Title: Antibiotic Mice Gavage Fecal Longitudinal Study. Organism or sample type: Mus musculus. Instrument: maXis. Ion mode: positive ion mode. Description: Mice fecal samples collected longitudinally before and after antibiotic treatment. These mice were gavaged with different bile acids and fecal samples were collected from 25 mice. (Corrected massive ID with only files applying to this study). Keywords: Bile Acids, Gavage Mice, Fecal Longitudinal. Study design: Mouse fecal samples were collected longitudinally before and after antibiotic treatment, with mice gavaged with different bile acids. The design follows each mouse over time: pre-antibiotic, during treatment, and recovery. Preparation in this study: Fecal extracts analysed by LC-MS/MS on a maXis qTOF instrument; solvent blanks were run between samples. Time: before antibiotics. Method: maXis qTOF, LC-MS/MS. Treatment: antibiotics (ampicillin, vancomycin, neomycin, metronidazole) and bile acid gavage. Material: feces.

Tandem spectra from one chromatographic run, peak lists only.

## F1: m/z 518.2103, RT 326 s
m/e,height
107.086,0.07
145.030,0.06
162.053,0.06
162.107,0.07
164.070,0.12
166.088,0.08
179.096,0.13
214.030,0.07
228.048,0.06
230.062,0.05
393.124,1.00
394.132,0.26
515.336,0.13
516.339,0.10

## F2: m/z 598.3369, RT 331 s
m/e,height
133.064,0.09
146.060,1.00
147.067,0.10
162.054,0.33
171.113,0.09
180.101,0.81
181.105,0.22
187.138,0.06
190.049,0.32
206.045,0.06
208.059,0.21
209.076,0.07
266.141,0.06
355.267,0.11

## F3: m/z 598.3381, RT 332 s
m/e,height
124.074,0.08
146.060,0.32
147.064,0.16
162.055,0.62
180.101,1.00
181.105,0.45
182.109,0.19
190.051,0.35
208.060,0.55
303.167,0.10
304.175,0.21
305.181,0.12
345.171,0.10
346.176,0.06

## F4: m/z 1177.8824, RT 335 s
m/e,height
177.057,0.01
215.180,0.01
339.263,0.01
357.278,1.00
358.282,0.27
359.284,0.04
375.239,0.02
375.288,0.17
376.295,0.04
618.319,0.01
785.588,0.04
786.592,0.01
787.607,0.01

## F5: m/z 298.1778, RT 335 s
m/e,height
106.064,0.07
108.084,0.13
110.063,0.10
124.077,0.13
125.081,0.08
126.092,0.14
138.090,0.13
150.091,0.08
166.085,0.71
167.091,0.13
168.102,0.18
180.102,1.00
181.106,0.16
185.134,0.08

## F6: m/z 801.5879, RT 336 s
m/e,height
177.051,0.08
181.122,0.07
355.263,1.00
356.259,0.19
357.273,0.40
358.281,0.22
373.272,0.43
374.275,0.13
381.313,0.12
382.310,0.07
389.266,0.06
391.281,0.16
393.284,0.06
409.292,0.06

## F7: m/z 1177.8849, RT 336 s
m/e,height
177.050,0.07
291.238,0.05
293.248,0.05
303.166,0.13
305.181,0.05
317.277,0.05
357.278,1.00
358.282,0.31
359.297,0.10
375.287,0.15
376.295,0.12
593.327,0.05
617.335,0.05
1175.025,0.06

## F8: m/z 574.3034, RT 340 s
m/e,height
85.029,0.09
95.086,0.07
123.044,0.31
137.061,0.06
144.101,0.09
305.244,0.10
333.240,0.78
334.243,0.07
435.273,0.16
436.264,0.05
494.347,1.00
495.289,0.05
495.350,0.24
496.353,0.05

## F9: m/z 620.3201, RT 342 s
m/e,height
230.043,0.68
231.041,0.09
313.151,0.09
331.948,0.11
351.965,0.12
393.974,0.16
413.975,0.11
415.969,0.15
455.986,0.23
475.997,0.21
477.988,0.40
540.004,1.00
558.014,0.21
620.327,0.12

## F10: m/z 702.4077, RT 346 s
m/e,height
180.103,0.06
229.152,0.04
287.174,0.15
288.180,0.04
315.174,0.07
333.180,1.00
334.186,0.15
343.164,0.04
361.175,0.05
446.259,0.05
447.263,0.05
474.260,0.15
475.269,0.08
588.360,0.04

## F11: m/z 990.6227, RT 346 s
m/e,height
162.054,0.07
190.053,0.08
208.060,1.00
209.062,0.11
319.218,0.03
355.265,0.04
356.277,0.03
373.270,0.12
443.284,0.02
580.339,0.06
581.334,0.03
598.336,0.06
599.354,0.03
620.323,0.05

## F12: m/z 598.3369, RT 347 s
m/e,height
135.114,0.01
159.116,0.03
162.054,1.00
163.057,0.08
164.056,0.01
180.101,0.07
181.102,0.02
190.049,0.47
191.050,0.06
199.149,0.01
208.059,0.56
209.060,0.07
337.257,0.02
355.262,0.06

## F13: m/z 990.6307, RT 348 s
m/e,height
162.053,0.06
190.049,0.10
208.060,1.00
209.063,0.21
210.062,0.04
291.228,0.02
355.262,0.06
373.268,0.04
374.287,0.02
580.334,0.02
581.351,0.02
598.332,0.09
599.338,0.03
620.315,0.03

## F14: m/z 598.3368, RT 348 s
m/e,height
146.060,0.01
159.117,0.01
161.133,0.01
162.054,1.00
163.059,0.08
173.131,0.01
180.101,0.06
190.049,0.43
191.050,0.06
208.060,0.41
209.062,0.04
337.252,0.03
355.263,0.03
356.266,0.01

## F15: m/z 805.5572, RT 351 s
m/e,height
315.226,0.01
355.250,0.01
356.273,0.01
357.279,0.03
358.279,0.01
373.277,0.03
375.283,0.01
391.291,0.03
392.284,0.01
393.286,0.01
413.266,1.00
414.267,0.27
415.278,0.11
416.282,0.02

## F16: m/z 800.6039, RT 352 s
m/e,height
309.256,0.07
310.254,0.03
337.260,0.05
355.261,0.18
356.265,0.09
357.279,0.14
373.271,0.57
374.276,0.15
391.284,0.73
392.289,0.21
393.298,0.03
408.312,0.03
413.266,1.00
414.269,0.10

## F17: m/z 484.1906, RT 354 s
m/e,height
116.071,0.07
121.099,0.06
135.080,0.05
147.114,0.07
162.110,0.16
228.047,1.00
229.053,0.14
230.046,0.09
256.040,0.29
257.046,0.07
258.029,0.06
274.031,0.07
274.052,0.11
341.130,0.17

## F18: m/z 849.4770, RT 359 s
m/e,height
119.085,0.46
120.090,0.08
135.078,0.13
147.065,0.05
229.153,0.06
281.136,0.10
315.166,0.09
415.209,0.40
416.212,0.12
417.213,0.05
437.193,1.00
438.196,0.22
480.246,0.18
481.244,0.08

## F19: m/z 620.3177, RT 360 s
m/e,height
230.041,1.00
231.044,0.10
393.968,0.08
413.267,0.18
413.975,0.08
414.266,0.05
415.974,0.06
455.985,0.10
476.002,0.04
477.993,0.12
540.008,0.35
541.006,0.05
558.014,0.07
620.316,0.47

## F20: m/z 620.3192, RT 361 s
m/e,height
230.042,1.00
231.042,0.11
331.954,0.05
393.966,0.08
413.263,0.16
413.976,0.07
414.272,0.07
415.974,0.06
455.994,0.07
475.991,0.09
477.989,0.12
540.008,0.36
558.022,0.12
620.315,0.33

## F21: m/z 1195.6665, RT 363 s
m/e,height
162.055,0.02
190.049,0.04
208.060,1.00
209.063,0.10
210.066,0.03
355.261,0.10
356.272,0.02
562.324,0.03
580.326,0.14
581.320,0.06
598.338,0.20
599.344,0.07
620.318,0.02
1195.672,0.02

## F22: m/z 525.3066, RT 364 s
m/e,height
107.077,0.02
142.027,0.03
149.095,0.04
149.128,0.02
184.075,1.00
185.077,0.10
195.066,0.02
229.152,0.03
269.162,0.34
270.168,0.03
291.157,0.03
297.156,0.14
298.161,0.05
400.243,0.03

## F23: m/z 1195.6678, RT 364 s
m/e,height
190.050,0.07
208.059,1.00
209.067,0.10
210.068,0.06
300.272,0.04
355.261,0.08
562.319,0.04
580.325,0.08
582.328,0.04
583.343,0.07
598.338,0.10
599.328,0.06
892.471,0.04
1190.034,0.04

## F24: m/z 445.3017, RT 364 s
m/e,height
86.088,0.09
96.092,0.08
123.123,0.08
127.022,0.08
137.137,0.07
153.102,0.22
205.155,0.07
207.082,0.07
235.102,0.18
255.209,0.10
257.191,0.08
262.121,0.10
443.288,0.09
445.307,1.00

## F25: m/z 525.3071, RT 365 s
m/e,height
107.087,0.06
121.103,0.06
133.102,0.07
136.077,0.04
150.059,0.12
173.137,0.05
177.056,0.04
184.074,1.00
185.081,0.11
269.165,0.22
297.161,0.12
321.265,0.05
339.269,0.04
489.330,0.04

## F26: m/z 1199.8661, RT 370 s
m/e,height
357.278,0.02
410.327,0.04
411.331,0.02
415.281,1.00
416.285,0.26
417.289,0.04
433.292,0.09
434.299,0.02
785.595,0.03
786.598,0.04
807.575,0.84
808.578,0.44
809.581,0.12
810.580,0.02

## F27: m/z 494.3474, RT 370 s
m/e,height
85.030,0.43
111.042,0.08
123.044,1.00
144.105,0.14
148.050,0.08
149.142,0.08
163.077,0.12
184.072,0.35
305.247,0.23
315.224,0.08
321.259,0.09
333.240,0.68
435.268,0.11
494.346,0.44

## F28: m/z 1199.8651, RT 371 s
m/e,height
357.278,0.03
410.325,0.04
411.330,0.03
415.281,1.00
416.285,0.28
417.288,0.03
433.291,0.08
434.294,0.02
785.594,0.03
786.594,0.04
807.575,0.95
808.578,0.51
809.579,0.13
810.582,0.02

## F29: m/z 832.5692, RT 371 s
m/e,height
155.009,0.03
216.061,0.07
229.052,0.03
268.262,0.06
299.257,0.71
300.261,0.14
301.260,0.02
379.225,0.06
422.265,0.26
423.267,0.06
438.358,0.05
440.277,1.00
441.277,0.22
442.283,0.04

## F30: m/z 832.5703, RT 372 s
m/e,height
155.010,0.02
216.061,0.04
229.045,0.03
268.261,0.03
299.257,0.88
300.261,0.20
301.267,0.03
379.224,0.09
422.266,0.38
423.267,0.07
438.361,0.02
440.277,1.00
441.279,0.22
442.278,0.04

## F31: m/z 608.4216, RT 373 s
m/e,height
123.121,0.04
163.139,0.04
195.133,0.06
215.180,0.05
357.206,0.05
357.280,1.00
358.213,0.04
358.287,0.28
359.287,0.04
412.272,0.06
431.260,0.05
449.261,0.04
467.269,0.10
606.332,0.04

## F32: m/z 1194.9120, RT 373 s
m/e,height
357.277,0.25
358.278,0.09
375.287,0.15
410.326,0.51
411.329,0.19
413.265,0.10
415.281,1.00
416.281,0.06
433.297,0.12
785.591,0.38
786.595,0.18
787.600,0.04
807.574,0.73
808.580,0.05

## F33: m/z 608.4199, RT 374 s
m/e,height
131.083,0.04
161.125,0.04
167.106,0.04
215.171,0.06
275.199,0.04
293.206,0.04
295.154,0.04
357.279,1.00
358.284,0.16
431.243,0.09
449.248,0.08
450.265,0.05
593.423,0.04
608.419,0.06

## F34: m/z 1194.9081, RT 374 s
m/e,height
357.279,0.23
358.285,0.08
375.290,0.15
408.310,0.16
410.327,0.44
411.328,0.14
413.265,0.33
415.282,1.00
416.281,0.07
433.292,0.11
785.592,0.29
786.597,0.16
807.578,0.50
808.576,0.07

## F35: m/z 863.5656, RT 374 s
m/e,height
155.012,0.04
299.257,1.00
300.259,0.16
357.272,0.07
379.225,0.04
397.304,0.07
415.320,0.05
435.248,0.10
436.256,0.04
453.264,0.11
468.372,0.04
471.294,0.04
473.323,0.04
474.314,0.05

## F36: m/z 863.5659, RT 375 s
m/e,height
276.115,0.03
299.257,1.00
300.259,0.15
301.267,0.06
357.281,0.09
379.235,0.03
415.312,0.08
435.246,0.09
436.253,0.05
453.261,0.16
468.367,0.06
471.271,0.03
473.320,0.09
474.334,0.05

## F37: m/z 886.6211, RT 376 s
m/e,height
104.108,0.11
184.072,0.19
357.278,0.16
377.204,0.10
440.321,0.13
476.314,0.15
493.248,1.00
494.260,0.42
494.324,0.74
495.269,0.18
495.326,0.24
496.274,0.15
496.319,0.11
497.269,0.14

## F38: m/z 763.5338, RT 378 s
m/e,height
135.086,0.04
155.008,0.05
177.056,0.05
192.068,0.05
340.167,0.04
357.288,0.05
371.162,0.04
391.244,0.21
392.246,0.08
393.260,1.00
394.264,0.36
395.267,0.08
397.202,0.04
418.128,0.04

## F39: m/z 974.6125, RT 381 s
m/e,height
174.056,0.05
184.073,0.09
192.066,1.00
193.070,0.10
194.070,0.04
355.264,0.14
356.263,0.07
520.345,0.06
564.329,0.07
565.343,0.04
582.343,0.06
583.291,0.03
604.330,0.53
605.327,0.26

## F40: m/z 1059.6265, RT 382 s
m/e,height
174.053,0.05
184.072,0.05
192.064,0.24
337.271,0.17
355.263,0.09
356.255,0.04
460.280,0.15
461.285,0.06
478.227,0.04
478.289,1.00
479.299,0.25
480.304,0.06
482.321,0.09
604.318,0.08

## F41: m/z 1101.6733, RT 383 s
m/e,height
114.056,0.06
184.071,0.64
192.066,0.37
275.160,0.06
478.305,0.06
504.302,0.09
519.327,0.07
520.338,1.00
521.346,0.25
522.349,0.11
542.301,0.08
546.318,0.08
604.324,0.08
637.373,0.07

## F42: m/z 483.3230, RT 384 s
m/e,height
82.073,0.03
86.096,0.05
104.107,0.20
125.001,0.11
139.068,0.04
145.097,0.04
149.093,0.04
177.162,0.03
184.073,1.00
185.079,0.05
186.083,0.04
258.109,0.03
299.260,0.06
308.294,0.06

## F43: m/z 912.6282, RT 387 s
m/e,height
104.108,0.20
105.111,0.03
184.072,0.18
483.246,0.11
484.250,0.02
485.256,0.02
502.325,0.03
520.338,1.00
521.340,0.27
522.346,0.08
523.346,0.02
542.319,0.55
543.318,0.11
544.332,0.04

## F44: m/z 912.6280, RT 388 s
m/e,height
104.106,0.14
184.074,0.16
244.126,0.05
313.281,0.03
483.250,0.11
502.332,0.05
520.274,0.04
520.340,1.00
521.342,0.21
522.355,0.05
542.270,0.06
542.322,0.48
543.326,0.12
544.329,0.06

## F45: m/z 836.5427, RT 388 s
m/e,height
104.107,0.21
177.161,0.03
233.167,0.04
293.205,0.05
391.245,0.07
483.250,0.45
484.247,0.08
503.180,0.03
520.330,0.07
540.157,0.03
542.321,1.00
543.322,0.25
574.828,0.04
833.566,0.03

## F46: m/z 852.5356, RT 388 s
m/e,height
104.106,0.35
105.109,0.03
177.051,0.03
197.133,0.03
301.181,0.03
391.237,0.04
392.255,0.05
483.080,0.04
483.250,0.33
484.260,0.03
520.336,0.07
542.320,1.00
543.317,0.32
544.335,0.06

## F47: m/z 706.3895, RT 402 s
m/e,height
85.031,0.03
120.083,0.03
203.068,0.04
214.145,0.04
293.206,0.03
310.276,0.03
333.206,0.12
336.174,0.04
373.213,0.03
393.256,0.08
703.414,0.04
704.410,0.04
704.475,0.04
706.391,1.00

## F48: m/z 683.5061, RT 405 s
m/e,height
109.105,0.01
112.049,0.01
162.052,0.01
196.134,0.02
214.145,0.02
215.148,0.01
216.102,0.01
258.130,0.01
279.226,0.02
393.261,0.05
439.245,0.01
681.396,0.01
681.500,0.03
683.506,1.00

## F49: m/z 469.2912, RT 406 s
m/e,height
86.087,0.05
98.985,0.52
133.101,0.10
145.099,0.05
149.135,0.04
152.081,0.05
155.009,1.00
173.016,0.09
189.056,0.05
189.123,0.09
191.155,0.05
201.162,0.05
213.159,0.05
432.193,0.05

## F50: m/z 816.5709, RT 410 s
m/e,height
104.107,0.44
148.006,0.05
228.115,0.05
261.151,0.05
270.943,0.05
298.272,0.05
485.263,0.46
486.268,0.15
487.257,0.04
522.338,0.06
543.320,0.05
544.335,1.00
545.335,0.25
546.342,0.04

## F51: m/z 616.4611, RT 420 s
m/e,height
95.087,0.03
146.110,0.03
149.090,0.03
151.145,0.02
175.129,0.02
177.059,0.04
317.159,0.04
317.206,1.00
318.208,0.25
319.214,0.11
321.235,0.15
362.273,0.02
598.409,0.03
613.328,0.03

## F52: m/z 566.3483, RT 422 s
m/e,height
133.098,0.06
146.060,1.00
147.062,0.13
161.130,0.06
165.095,0.25
174.055,0.47
175.059,0.05
175.147,0.08
192.066,0.41
193.067,0.11
195.135,0.06
201.159,0.06
247.165,0.07
357.284,0.08

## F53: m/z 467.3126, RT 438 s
m/e,height
106.070,0.04
136.084,0.05
149.096,0.05
151.116,0.04
184.050,0.03
193.108,0.03
194.127,0.07
195.125,0.04
219.172,0.04
229.119,0.04
229.160,0.05
317.244,0.58
318.251,0.14
467.313,1.00

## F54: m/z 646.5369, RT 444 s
m/e,height
145.012,0.02
187.140,0.02
212.146,0.02
261.143,0.03
280.240,0.03
293.210,0.02
319.233,0.02
345.236,0.10
346.271,1.00
347.219,0.57
347.274,0.17
348.224,0.10
348.276,0.03
349.225,0.04

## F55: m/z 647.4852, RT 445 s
m/e,height
104.107,0.06
135.115,0.07
226.012,0.04
261.225,0.04
323.259,0.05
345.236,0.28
346.272,1.00
347.216,0.74
347.273,0.21
348.221,0.25
348.285,0.04
350.214,0.04
399.195,0.04
645.437,0.07

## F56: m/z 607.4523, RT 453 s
m/e,height
161.133,0.06
167.114,0.04
193.091,0.04
219.121,0.05
240.178,0.04
277.214,0.04
293.202,0.11
301.201,0.04
327.206,0.06
337.186,0.05
337.234,0.51
338.232,0.09
346.232,0.05
607.448,1.00

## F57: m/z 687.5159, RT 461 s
m/e,height
125.094,0.02
199.147,0.02
209.115,0.02
231.133,0.01
331.192,0.02
333.196,0.05
333.238,1.00
334.198,0.03
334.241,0.14
335.246,0.02
377.265,0.36
378.264,0.07
379.266,0.02
391.196,0.02

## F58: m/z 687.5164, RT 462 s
m/e,height
109.100,0.03
129.092,0.03
175.152,0.04
179.099,0.03
203.117,0.03
264.218,0.03
301.216,0.03
333.239,1.00
334.240,0.21
377.265,0.47
378.238,0.03
378.274,0.05
390.266,0.03
558.282,0.03

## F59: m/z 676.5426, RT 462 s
m/e,height
93.073,0.06
109.071,0.06
175.150,0.08
187.157,0.06
261.221,0.07
279.224,0.12
298.255,0.06
307.205,0.06
319.224,0.06
321.240,0.61
322.270,1.00
323.271,0.12
377.268,0.49
378.261,0.10

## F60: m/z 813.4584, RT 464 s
m/e,height
109.100,0.08
184.073,0.11
190.116,0.07
263.235,0.10
337.270,0.28
377.266,1.00
378.268,0.46
413.178,0.11
441.170,0.08
445.169,0.08
457.303,0.13
457.340,0.15
459.343,0.46
460.355,0.13
